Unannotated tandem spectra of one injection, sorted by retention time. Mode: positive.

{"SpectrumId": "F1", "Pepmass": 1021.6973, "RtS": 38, "mz_values": [943.994, 831.071, 438.297, 944.065, 942.914, 190.074, 1001.936, 700.379, 672.741, 693.705, 945.023, 949.618, 702.677, 945.819, 947.044, 968.695, 944.216, 711.871], "intensity_values": [100.0, 53.5, 46.5, 46.5, 43.4, 41.4, 38.4, 30.3, 29.3, 29.3, 29.3, 28.3, 23.2, 21.2, 20.2, 20.2, 18.2, 10.1]}

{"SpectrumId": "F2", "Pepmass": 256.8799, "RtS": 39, "mz_values": [134.957, 162.015, 158.924, 156.973, 148.971, 174.968, 101.949, 213.915, 161.883], "intensity_values": [100.0, 34.6, 33.9, 32.3, 31.5, 27.6, 23.6, 23.6, 22.0]}

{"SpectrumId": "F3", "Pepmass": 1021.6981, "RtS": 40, "mz_values": [943.991, 944.997, 946.014, 101.013, 407.101, 902.040, 944.089, 728.744, 375.868, 946.994, 873.606, 796.400, 919.024, 950.151, 750.612, 873.647, 944.067, 462.355], "intensity_values": [100.0, 59.8, 44.3, 36.1, 30.3, 30.3, 30.3, 27.9, 24.6, 24.6, 23.8, 22.9, 22.9, 22.9, 21.3, 21.3, 20.5, 18.8]}

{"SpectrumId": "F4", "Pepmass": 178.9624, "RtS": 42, "mz_values": [101.002, 115.967, 99.981, 176.967, 153.011, 159.964], "intensity_values": [100.0, 49.0, 45.9, 43.9, 42.8, 31.6]}

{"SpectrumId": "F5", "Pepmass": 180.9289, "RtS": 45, "mz_values": [101.005, 123.006, 137.906, 103.005, 157.013], "intensity_values": [100.0, 38.3, 35.5, 31.8, 26.2]}

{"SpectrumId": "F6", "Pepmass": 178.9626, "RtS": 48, "mz_values": [101.002, 95.968, 107.006, 139.011], "intensity_values": [100.0, 57.5, 42.5, 19.5]}

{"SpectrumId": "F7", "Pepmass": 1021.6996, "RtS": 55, "mz_values": [943.989, 101.005, 893.007, 851.976, 503.771, 937.537, 557.876, 649.711, 217.082, 944.976, 931.732, 765.775, 670.719, 944.925, 945.990, 1001.954, 932.990, 797.906], "intensity_values": [100.0, 56.7, 37.2, 32.4, 27.7, 25.7, 23.6, 23.0, 22.3, 22.3, 18.2, 16.2, 15.5, 15.5, 14.2, 14.2, 10.8, 10.1]}

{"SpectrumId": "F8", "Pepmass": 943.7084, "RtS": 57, "mz_values": [459.954, 738.940, 443.960, 740.704, 466.005, 596.879, 434.239, 525.929, 649.727, 271.864, 562.766, 529.743, 782.827, 499.990, 183.146], "intensity_values": [100.0, 97.7, 95.4, 90.9, 88.6, 88.6, 81.8, 75.0, 75.0, 72.7, 72.7, 68.2, 40.9, 20.5, 11.4]}

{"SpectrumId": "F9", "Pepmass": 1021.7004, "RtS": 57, "mz_values": [943.986, 945.961, 135.004, 136.977, 755.971, 944.997, 675.412, 512.677, 845.627, 420.803, 945.021, 696.775, 692.987, 825.023, 936.239, 721.092, 947.080, 946.865], "intensity_values": [100.0, 28.2, 27.6, 27.0, 27.0, 25.8, 24.5, 22.7, 20.9, 17.8, 17.8, 16.0, 14.7, 14.1, 11.7, 9.8, 8.6, 6.8]}

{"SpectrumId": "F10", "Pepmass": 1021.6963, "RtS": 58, "mz_values": [943.989, 488.473, 716.727, 945.002, 663.635, 476.825, 946.025, 217.064, 526.505, 944.907, 935.728, 691.594, 792.664, 941.643, 721.728, 842.008, 891.991, 945.118], "intensity_values": [100.0, 32.4, 29.8, 29.2, 28.5, 26.5, 26.5, 25.8, 25.8, 25.8, 24.5, 20.5, 20.5, 18.5, 15.9, 15.9, 15.9, 13.9]}

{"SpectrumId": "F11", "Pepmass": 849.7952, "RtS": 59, "mz_values": [807.989, 653.161, 171.065, 372.699, 284.893, 411.938, 734.834, 401.921, 431.936, 566.962, 482.815, 675.970, 635.474, 521.884, 628.869, 679.053, 432.838, 676.018], "intensity_values": [100.0, 54.6, 45.4, 42.3, 41.2, 41.2, 41.2, 37.1, 33.0, 32.0, 30.9, 30.9, 28.9, 25.8, 25.8, 25.8, 23.7, 23.7]}

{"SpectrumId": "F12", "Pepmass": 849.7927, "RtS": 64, "mz_values": [807.988, 564.008, 777.252, 220.940, 247.925, 451.960, 472.986, 584.006, 319.954, 679.971, 359.953, 607.227, 709.446, 675.971, 562.884, 651.940, 628.270, 496.786], "intensity_values": [100.0, 54.4, 53.5, 49.5, 44.6, 36.6, 36.6, 36.6, 35.6, 33.7, 32.7, 31.7, 30.7, 27.7, 23.8, 23.8, 22.8, 18.8]}

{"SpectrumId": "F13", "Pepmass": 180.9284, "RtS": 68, "mz_values": [101.003, 103.877, 133.057, 112.958, 148.973, 103.003], "intensity_values": [100.0, 34.4, 26.6, 26.0, 22.7, 19.5]}

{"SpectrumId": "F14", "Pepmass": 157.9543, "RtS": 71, "mz_values": [98.989, 106.965, 124.974, 97.970, 100.993, 116.007, 134.939, 100.927, 147.110], "intensity_values": [100.0, 95.2, 88.9, 82.5, 82.5, 79.3, 61.9, 22.2, 7.9]}

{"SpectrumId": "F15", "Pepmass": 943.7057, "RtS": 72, "mz_values": [377.463, 607.772, 680.766, 480.474, 166.050, 227.058, 507.503, 768.190, 571.810, 344.114, 500.907, 711.536, 407.057, 420.808, 580.726, 122.008, 619.704, 677.965], "intensity_values": [100.0, 85.0, 78.4, 75.0, 73.3, 73.3, 73.3, 73.3, 71.7, 68.3, 68.3, 63.3, 56.7, 56.7, 53.3, 50.0, 50.0, 48.3]}

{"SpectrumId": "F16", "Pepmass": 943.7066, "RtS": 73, "mz_values": [392.883, 729.744, 555.781, 659.764, 349.868, 602.885, 575.973, 690.663, 669.724, 687.706, 566.701, 725.712, 441.281, 173.041, 586.172, 647.860], "intensity_values": [100.0, 100.0, 91.7, 91.7, 77.1, 77.1, 72.9, 70.8, 64.6, 62.5, 60.4, 58.3, 56.2, 52.1, 20.8, 12.5]}

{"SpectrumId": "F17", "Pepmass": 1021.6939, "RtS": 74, "mz_values": [943.979, 944.998, 946.008, 942.810, 117.013, 528.493, 826.418, 968.843, 643.759, 818.872, 429.970, 714.832, 702.793, 731.127, 945.959, 674.538, 832.540, 944.564], "intensity_values": [100.0, 46.0, 42.5, 37.2, 36.3, 32.7, 32.7, 31.0, 29.2, 28.3, 25.7, 25.7, 20.3, 20.3, 20.3, 14.2, 11.5, 10.6]}

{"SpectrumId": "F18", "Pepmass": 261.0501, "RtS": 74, "mz_values": [198.931, 234.938, 222.885, 197.972, 216.941, 149.146], "intensity_values": [100.0, 39.2, 34.0, 33.0, 29.9, 5.2]}

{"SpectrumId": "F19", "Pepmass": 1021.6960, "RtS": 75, "mz_values": [943.985, 945.001, 472.930, 620.978, 672.735, 716.839, 699.815, 661.949, 938.524, 792.737, 847.937, 593.689, 103.057, 681.935, 836.645, 835.810, 758.714, 664.891], "intensity_values": [100.0, 37.5, 23.9, 21.6, 21.1, 21.1, 18.3, 17.8, 17.8, 16.4, 16.0, 15.5, 15.0, 14.6, 13.6, 13.1, 12.2, 10.8]}

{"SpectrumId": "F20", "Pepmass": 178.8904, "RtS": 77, "mz_values": [101.005, 115.999, 100.679, 116.931, 134.683, 134.639], "intensity_values": [100.0, 63.4, 48.4, 37.6, 24.7, 16.1]}

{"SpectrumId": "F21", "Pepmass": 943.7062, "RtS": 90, "mz_values": [758.709, 480.989, 632.157, 223.093, 668.700, 504.128, 498.482, 563.758, 702.782, 801.824, 925.201], "intensity_values": [100.0, 97.4, 94.7, 92.1, 76.3, 55.3, 47.4, 44.7, 42.1, 42.1, 23.7]}

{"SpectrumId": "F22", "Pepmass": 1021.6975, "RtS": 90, "mz_values": [943.997, 944.973, 825.777, 556.030, 580.433, 123.944, 714.741, 554.356, 690.642, 1006.994, 660.182, 814.685, 486.667], "intensity_values": [100.0, 68.8, 31.2, 28.9, 26.6, 25.0, 25.0, 21.9, 21.9, 21.1, 16.4, 14.8, 14.1]}

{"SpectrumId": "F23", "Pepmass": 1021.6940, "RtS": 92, "mz_values": [943.988, 944.995, 882.642, 687.732, 528.475, 945.953, 689.372, 509.474, 580.678, 610.818, 676.727, 906.991, 847.654, 944.889, 960.751, 884.780], "intensity_values": [100.0, 42.8, 39.3, 34.8, 33.9, 26.8, 25.0, 22.3, 22.3, 22.3, 19.6, 19.6, 14.3, 12.5, 10.7, 4.5]}

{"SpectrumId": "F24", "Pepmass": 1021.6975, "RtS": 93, "mz_values": [943.982, 588.734, 945.038, 529.010, 738.377, 681.909, 652.662, 946.015, 602.890, 634.241, 944.996, 710.724, 521.739, 783.702, 918.753, 945.941], "intensity_values": [100.0, 38.5, 37.8, 36.4, 31.5, 25.2, 24.5, 23.8, 22.4, 18.2, 17.5, 16.8, 15.4, 13.3, 9.8, 6.3]}

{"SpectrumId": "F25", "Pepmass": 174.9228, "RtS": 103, "mz_values": [156.960, 120.938, 138.965, 140.954, 138.945, 97.991, 118.136], "intensity_values": [100.0, 92.9, 92.9, 92.9, 78.6, 58.9, 8.9]}

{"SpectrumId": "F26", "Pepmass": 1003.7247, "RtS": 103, "mz_values": [943.988, 563.682, 132.986, 115.043, 944.068, 488.517, 504.544, 661.872, 733.948, 283.082, 853.708, 906.870, 738.507, 432.851, 564.797, 945.029, 662.901, 370.014], "intensity_values": [100.0, 51.4, 50.5, 48.6, 44.8, 40.0, 39.0, 35.2, 35.2, 33.3, 32.4, 32.4, 31.4, 29.5, 28.6, 28.6, 27.6, 26.7]}

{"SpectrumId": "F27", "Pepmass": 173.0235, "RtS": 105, "mz_values": [156.969, 138.961, 139.954, 155.679, 157.747], "intensity_values": [100.0, 52.6, 46.3, 5.3, 5.3]}

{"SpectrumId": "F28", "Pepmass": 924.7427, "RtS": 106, "mz_values": [922.011, 923.013, 789.985, 677.971, 678.976], "intensity_values": [100.0, 27.5, 10.2, 6.4, 4.1]}

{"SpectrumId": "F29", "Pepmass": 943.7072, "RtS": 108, "mz_values": [691.196, 731.756, 320.887, 605.282, 630.906, 902.022, 806.864, 562.624, 507.898, 872.723, 716.732, 904.032, 217.991], "intensity_values": [100.0, 87.5, 85.4, 85.4, 70.8, 70.8, 68.8, 56.3, 54.2, 52.1, 47.9, 41.7, 10.4]}

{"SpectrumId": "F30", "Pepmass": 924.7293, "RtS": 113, "mz_values": [922.006, 923.011, 789.987, 677.969, 566.968], "intensity_values": [100.0, 21.4, 11.5, 8.4, 4.4]}

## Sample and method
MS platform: maXis
Study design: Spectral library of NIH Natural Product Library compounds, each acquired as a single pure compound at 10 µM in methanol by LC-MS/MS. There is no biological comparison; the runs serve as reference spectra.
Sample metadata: run type: standard; material: natural product library compound MLS001158986; method: Bruker maXis qTOF, positive ESI, C18 reversed phase LC-MS/MS
Study: NIH Natural Products Library
Accession: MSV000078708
